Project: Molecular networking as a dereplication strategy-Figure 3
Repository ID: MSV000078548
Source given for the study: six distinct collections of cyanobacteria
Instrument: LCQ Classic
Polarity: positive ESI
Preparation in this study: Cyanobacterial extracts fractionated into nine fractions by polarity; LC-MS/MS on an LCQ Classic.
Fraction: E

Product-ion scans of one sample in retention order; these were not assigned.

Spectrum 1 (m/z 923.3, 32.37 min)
mz <- c(537.2, 613.0, 614.0, 643.9, 645.0, 646.1, 923.2)
intensity <- c(3, 15, 4, 6, 100, 20, 67)

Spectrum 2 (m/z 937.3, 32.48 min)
mz <- c(537.3, 627.0, 628.1, 658.4, 659.1, 660.1, 937.2)
intensity <- c(5, 13, 4, 4, 100, 24, 51)

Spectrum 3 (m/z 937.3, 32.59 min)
mz <- c(537.1, 538.2, 627.1, 628.1, 659.0, 660.1, 937.2)
intensity <- c(3, 2, 16, 5, 100, 31, 50)

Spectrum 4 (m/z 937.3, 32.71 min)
mz <- c(537.2, 626.9, 659.1, 660.1, 937.2)
intensity <- c(2, 9, 100, 25, 50)

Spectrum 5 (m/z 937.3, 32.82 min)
mz <- c(626.9, 628.1, 657.9, 659.0, 660.1, 937.2)
intensity <- c(5, 4, 3, 100, 23, 69)

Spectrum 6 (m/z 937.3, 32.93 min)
mz <- c(537.2, 627.1, 659.1, 660.1, 937.2)
intensity <- c(4, 7, 100, 19, 58)

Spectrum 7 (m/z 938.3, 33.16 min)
mz <- c(537.2, 627.1, 659.1, 660.1, 661.1, 938.3)
intensity <- c(2, 2, 62, 58, 4, 100)

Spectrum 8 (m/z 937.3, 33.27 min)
mz <- c(613.1, 658.4, 659.1, 660.1, 937.3)
intensity <- c(4, 3, 100, 16, 56)

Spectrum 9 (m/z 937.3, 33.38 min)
mz <- c(537.3, 613.1, 626.9, 659.1, 660.1, 937.2)
intensity <- c(3, 4, 2, 100, 19, 68)

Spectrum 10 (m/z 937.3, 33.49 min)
mz <- c(613.0, 658.5, 659.1, 660.1, 937.2)
intensity <- c(3, 4, 100, 28, 70)

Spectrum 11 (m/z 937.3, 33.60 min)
mz <- c(613.1, 659.1, 660.1, 937.3)
intensity <- c(4, 100, 17, 60)

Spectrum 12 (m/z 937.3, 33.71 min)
mz <- c(659.1, 660.1, 937.2)
intensity <- c(100, 18, 61)
